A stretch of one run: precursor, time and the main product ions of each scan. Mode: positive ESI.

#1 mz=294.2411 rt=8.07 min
(168.0685, 43) / (169.9951, 39) / (209.0667, 157) / (210.0526, 217) / (211.1105, 32)
(241.2329, 27) / (259.2307, 90) / (275.1155, 53) / (276.1909, 264) / (277.1675, 999)

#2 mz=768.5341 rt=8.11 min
(376.3899, 346) / (393.3987, 559) / (465.4112, 61) / (485.3443, 87) / (670.5613, 117)
(686.0851, 73) / (694.3063, 34) / (698.4552, 78) / (725.3847, 55) / (751.5915, 999)

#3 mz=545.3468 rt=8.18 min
(169.1443, 101) / (170.1038, 527) / (376.3242, 999) / (377.2271, 226) / (413.3250, 124)
(460.2600, 81) / (485.2591, 437) / (500.7878, 125) / (527.4813, 189) / (528.4413, 131)

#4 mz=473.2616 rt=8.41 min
(355.3450, 300) / (374.2413, 999) / (376.3408, 263) / (413.0276, 320) / (414.2847, 250)
(415.1822, 214) / (417.4165, 405) / (441.2816, 223) / (455.3261, 730) / (456.1963, 369)

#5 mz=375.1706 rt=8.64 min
(209.1191, 23) / (263.0088, 43) / (293.1879, 199) / (302.2112, 95) / (319.1092, 999)
(357.3441, 26) / (358.2844, 152)

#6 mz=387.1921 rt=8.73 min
(175.0152, 121) / (231.0779, 68) / (275.0675, 92) / (331.1298, 999) / (387.1917, 106)

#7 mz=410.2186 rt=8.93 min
(156.1572, 349) / (254.1928, 436) / (320.2595, 301) / (327.2566, 283) / (350.1682, 243)
(376.3312, 247) / (391.4248, 558) / (392.2920, 999) / (393.3139, 470) / (395.4774, 205)

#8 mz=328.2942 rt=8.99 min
(98.9837, 186) / (105.0330, 276) / (149.0596, 238) / (150.0627, 160) / (179.1035, 362)
(180.1080, 394) / (205.0857, 756) / (206.0889, 999) / (226.8854, 249) / (310.1513, 564)

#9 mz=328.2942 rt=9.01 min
(148.9996, 157) / (175.0432, 132) / (205.0748, 444) / (206.1541, 611) / (240.2362, 214)
(251.0831, 229) / (253.0949, 217) / (268.2973, 123) / (310.3181, 999) / (311.2213, 860)

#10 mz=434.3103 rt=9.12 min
(147.1168, 184) / (164.9206, 105) / (244.9964, 406) / (321.0318, 104) / (350.2414, 226)
(376.2584, 999) / (377.0915, 221) / (378.0954, 138) / (416.2882, 330) / (434.3166, 191)

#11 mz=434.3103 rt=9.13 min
(210.9828, 95) / (320.8657, 183) / (322.0613, 113) / (322.9388, 131) / (374.1999, 125)
(376.2809, 556) / (377.2175, 115) / (378.1908, 334) / (416.4259, 999) / (417.3036, 300)

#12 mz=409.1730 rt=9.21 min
(308.1925, 73) / (327.2576, 116) / (336.3184, 94) / (349.3234, 223) / (351.2827, 78)
(373.3404, 133) / (390.4671, 158) / (391.3452, 576) / (392.3302, 488) / (394.3382, 999)

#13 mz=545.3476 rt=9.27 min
(413.2239, 276) / (427.4329, 107) / (446.2757, 114) / (469.4669, 209) / (471.4324, 119)
(485.3724, 999) / (487.4003, 373) / (513.3925, 116) / (527.4163, 521) / (528.3817, 226)

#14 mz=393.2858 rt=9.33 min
(128.9530, 23) / (140.1068, 999) / (203.1042, 24) / (261.1473, 23) / (319.1869, 25)
(320.2212, 40) / (337.0229, 109) / (376.2585, 946)

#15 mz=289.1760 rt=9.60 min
(106.0414, 496) / (107.1423, 113) / (149.0514, 161) / (227.1823, 332) / (229.1693, 106)
(231.2021, 214) / (233.2348, 96) / (243.1996, 144) / (261.2185, 198) / (271.1201, 999)

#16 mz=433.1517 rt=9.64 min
(215.0981, 115) / (223.0218, 118) / (244.9966, 142) / (271.1971, 37) / (279.0833, 300)
(321.0233, 424) / (335.1882, 132) / (377.1055, 999) / (388.2376, 39) / (415.3933, 39)

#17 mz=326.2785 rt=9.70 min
(105.0327, 151) / (128.9527, 97) / (164.9207, 230) / (206.1073, 90) / (249.0904, 999)
(266.0064, 192) / (266.9891, 392) / (294.1481, 191) / (308.2577, 166) / (308.2964, 126)

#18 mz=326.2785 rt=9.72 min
(148.9783, 139) / (167.1011, 80) / (205.0774, 509) / (206.1052, 84) / (249.0794, 877)
(251.0897, 295) / (290.2452, 106) / (294.2568, 150) / (308.2341, 999) / (309.2159, 570)

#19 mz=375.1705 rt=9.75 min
(263.0463, 572) / (319.1086, 999) / (375.1715, 436)

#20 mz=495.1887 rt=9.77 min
(127.0152, 79) / (179.0465, 103) / (181.0257, 269) / (195.0413, 107) / (209.0568, 78)
(283.1086, 157) / (313.1192, 475) / (369.1816, 910) / (439.1267, 999) / (495.1892, 785)

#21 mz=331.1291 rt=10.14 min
(83.0687, 114) / (174.9956, 732) / (180.9966, 67) / (227.0191, 123) / (231.0615, 390)
(253.0418, 45) / (271.2553, 113) / (275.0727, 999) / (295.2621, 42) / (313.3173, 184)

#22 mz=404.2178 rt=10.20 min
(233.1688, 261) / (284.1979, 213) / (320.1343, 381) / (330.2310, 214) / (332.1995, 414)
(358.2548, 223) / (359.1545, 222) / (376.2788, 263) / (386.3468, 999) / (387.2805, 423)

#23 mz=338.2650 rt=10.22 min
(109.0620, 72) / (189.0695, 92) / (254.1711, 102) / (280.1399, 90) / (282.1601, 104)
(292.1375, 183) / (302.2965, 186) / (303.3768, 137) / (320.2162, 999) / (321.3278, 463)

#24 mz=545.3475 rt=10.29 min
(405.3953, 157) / (407.3023, 171) / (460.1723, 322) / (469.5057, 822) / (485.3476, 495)
(486.3770, 310) / (487.3813, 909) / (510.3954, 163) / (527.3626, 999) / (528.1380, 450)

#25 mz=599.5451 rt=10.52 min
(140.0478, 57) / (348.2800, 79) / (374.3047, 31) / (460.4638, 729) / (461.4526, 99)
(486.5634, 156) / (487.4706, 999) / (488.4890, 179) / (543.3336, 76) / (544.3079, 23)

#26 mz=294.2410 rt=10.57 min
(99.0801, 81) / (135.1165, 73) / (151.1116, 70) / (161.1322, 92) / (179.1427, 292)
(196.1692, 180) / (259.2052, 181) / (276.2318, 67) / (277.2156, 716) / (294.2405, 999)

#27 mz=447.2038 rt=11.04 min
(149.0231, 13) / (165.0307, 76) / (241.0620, 29) / (297.1243, 61) / (335.0793, 13)
(343.0147, 30) / (353.1867, 463) / (361.0242, 19) / (391.1425, 235) / (447.2047, 999)

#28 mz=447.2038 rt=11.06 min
(141.0180, 87) / (289.2260, 113) / (307.1761, 84) / (335.0546, 53) / (353.2142, 681)
(391.1833, 999) / (392.2854, 72) / (429.3750, 164) / (430.3884, 132) / (431.1336, 766)

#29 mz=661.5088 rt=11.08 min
(474.4836, 181) / (522.4437, 999) / (549.4641, 57) / (587.5614, 54) / (614.5436, 21)
(643.5713, 621) / (644.5437, 20)

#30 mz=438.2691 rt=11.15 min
(318.3214, 104) / (337.3440, 39) / (393.4390, 149) / (420.4107, 136) / (421.3029, 999)

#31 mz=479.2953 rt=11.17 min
(367.3358, 718) / (377.2864, 165) / (392.3306, 779) / (405.3635, 206) / (419.3838, 655)
(421.4929, 557) / (443.4688, 180) / (460.8146, 315) / (461.5417, 999) / (462.3514, 511)

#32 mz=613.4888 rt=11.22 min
(318.2734, 999) / (355.1261, 222) / (357.1425, 236) / (358.1534, 270) / (553.2648, 279)
(555.3004, 242) / (568.3569, 215) / (595.4414, 400) / (596.3688, 523) / (604.3985, 352)

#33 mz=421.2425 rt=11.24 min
(309.2108, 40) / (319.1855, 421) / (337.2514, 102) / (361.3872, 40) / (363.2198, 38)
(375.3400, 67) / (376.2827, 999) / (377.1992, 20) / (403.4329, 77) / (404.3091, 30)

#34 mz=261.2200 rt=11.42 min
(121.0176, 68) / (135.0108, 100) / (149.0559, 131) / (161.0441, 80) / (163.0637, 185)
(173.0563, 81) / (177.0568, 86) / (187.0762, 61) / (233.1408, 67) / (243.1624, 999)

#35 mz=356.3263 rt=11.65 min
(256.0985, 111) / (267.1302, 147) / (267.9498, 249) / (296.2470, 263) / (297.2096, 138)
(313.1476, 128) / (318.2569, 173) / (320.3333, 240) / (338.1918, 999) / (339.1796, 265)

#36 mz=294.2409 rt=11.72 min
(107.0852, 113) / (151.1116, 252) / (152.1069, 127) / (161.1324, 106) / (170.1174, 323)
(241.1949, 96) / (249.2209, 95) / (259.2054, 149) / (277.2158, 999) / (294.2404, 975)

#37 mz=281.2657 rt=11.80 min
(149.0452, 28) / (165.1150, 38) / (170.0985, 28) / (179.1224, 30) / (184.1089, 33)
(221.1828, 33) / (245.2137, 308) / (246.2014, 416) / (263.2249, 752) / (264.2214, 999)

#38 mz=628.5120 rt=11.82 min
(140.0272, 58) / (377.2298, 29) / (474.4256, 68) / (489.4313, 276) / (490.4050, 34)
(515.6076, 66) / (516.4543, 999) / (517.4306, 133) / (611.5026, 28)

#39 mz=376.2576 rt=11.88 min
(209.1289, 152) / (292.2054, 193) / (293.1845, 986) / (294.1785, 177) / (302.1740, 581)
(306.2267, 106) / (318.2529, 586) / (320.1646, 119) / (358.2765, 999) / (359.3352, 189)

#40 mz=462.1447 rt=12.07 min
(128.9533, 443) / (140.1429, 299) / (149.0438, 218) / (164.9204, 884) / (210.1086, 189)
(341.0175, 999) / (359.0262, 537) / (378.2775, 323) / (429.0894, 273) / (444.3194, 664)

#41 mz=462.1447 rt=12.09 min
(164.7970, 36) / (322.3135, 22) / (348.3828, 23) / (349.3935, 44) / (443.4331, 26)
(444.5101, 328) / (445.1759, 999)

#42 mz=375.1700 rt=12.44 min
(263.0464, 252) / (319.1087, 997) / (375.1713, 999)

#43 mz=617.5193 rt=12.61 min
(532.4203, 778) / (533.2619, 350) / (545.4160, 316) / (557.2737, 196) / (558.7867, 306)
(559.4926, 999) / (573.1971, 285) / (599.4319, 771) / (600.5533, 537) / (601.4276, 500)

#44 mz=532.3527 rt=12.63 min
(319.1089, 159) / (375.1715, 999) / (431.2338, 228) / (487.2949, 25)

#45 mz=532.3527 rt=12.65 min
(431.2505, 246) / (487.2990, 999) / (515.3895, 104) / (532.3554, 220)

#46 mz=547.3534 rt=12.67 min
(362.2350, 201) / (428.0229, 76) / (471.2120, 66) / (487.3127, 999) / (488.4646, 106)
(489.4330, 153) / (491.1502, 67) / (503.4928, 107) / (529.3534, 219) / (530.3984, 286)

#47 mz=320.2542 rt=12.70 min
(206.1683, 20) / (263.0399, 512) / (264.0308, 999) / (274.2398, 26) / (301.3649, 23)
(302.2125, 136) / (303.2715, 54)

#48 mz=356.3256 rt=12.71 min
(128.9533, 84) / (149.0589, 97) / (150.0626, 93) / (233.1164, 173) / (234.1198, 181)
(267.9992, 74) / (282.1342, 84) / (286.0089, 92) / (310.1880, 64) / (318.2396, 999)

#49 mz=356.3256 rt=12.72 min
(233.0926, 120) / (234.1390, 408) / (268.1354, 141) / (284.2405, 118) / (300.1618, 159)
(310.2515, 140) / (313.2593, 154) / (318.2202, 999) / (338.1653, 740) / (339.2447, 253)

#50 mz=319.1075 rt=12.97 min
(263.0464, 999) / (319.1088, 645)

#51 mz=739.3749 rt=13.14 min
(253.0571, 283) / (442.1821, 346) / (545.4311, 999) / (641.5239, 460) / (657.9471, 149)
(679.5598, 148) / (680.4617, 166) / (681.1974, 249) / (695.2754, 178) / (721.6748, 615)

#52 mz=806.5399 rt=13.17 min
(105.8709, 37) / (232.1816, 43) / (320.2549, 620) / (453.2050, 47) / (509.2777, 999)
(531.2566, 78) / (532.2636, 55) / (628.8865, 40) / (719.4601, 112) / (740.8988, 40)

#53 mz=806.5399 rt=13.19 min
(320.2898, 999) / (509.3353, 493) / (606.6590, 34) / (607.6269, 109) / (621.7809, 47)
(719.5302, 25) / (788.5496, 61)

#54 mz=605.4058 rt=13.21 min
(247.2976, 23) / (265.2361, 108) / (321.3696, 21) / (509.4229, 53) / (531.6300, 22)
(545.4698, 35) / (546.4481, 201) / (547.4527, 999) / (587.6662, 26)

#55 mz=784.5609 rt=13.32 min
(208.0134, 323) / (280.3412, 512) / (296.2716, 405) / (297.3327, 595) / (298.3036, 999)
(585.4944, 360) / (697.7108, 327) / (725.6068, 506) / (766.6239, 534) / (767.5549, 751)

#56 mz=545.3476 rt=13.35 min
(277.1552, 350) / (334.3491, 277) / (381.1952, 275) / (385.2754, 307) / (429.3139, 435)
(483.3492, 254) / (484.4712, 250) / (510.9563, 248) / (526.8978, 999) / (527.5660, 748)

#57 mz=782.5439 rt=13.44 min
(278.2728, 68) / (279.2769, 176) / (296.2464, 999) / (431.3418, 43) / (487.3241, 145)
(531.3187, 72) / (722.5236, 40) / (723.6931, 136) / (747.4442, 43) / (764.6046, 181)

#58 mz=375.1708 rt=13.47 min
(263.0466, 461) / (319.1090, 999) / (375.1719, 599)

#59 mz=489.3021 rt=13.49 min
(319.1062, 36) / (320.1122, 136) / (321.1145, 114) / (375.1708, 104) / (376.1747, 591)
(377.1775, 999) / (377.2511, 71) / (432.2372, 50) / (433.2403, 192)

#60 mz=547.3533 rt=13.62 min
(267.2022, 22) / (352.9324, 29) / (362.2433, 35) / (475.4643, 68) / (487.2803, 999)
(488.2859, 179) / (489.2893, 36) / (529.3494, 159) / (530.4587, 116) / (538.5490, 172)

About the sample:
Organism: Homo sapiens
Mass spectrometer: LTQ Orbitrap Velos
Sample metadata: time: 12 hours; treatment: mock infection; method: lipidomics, positive mode; material: Calu-3 2B4 cells
Data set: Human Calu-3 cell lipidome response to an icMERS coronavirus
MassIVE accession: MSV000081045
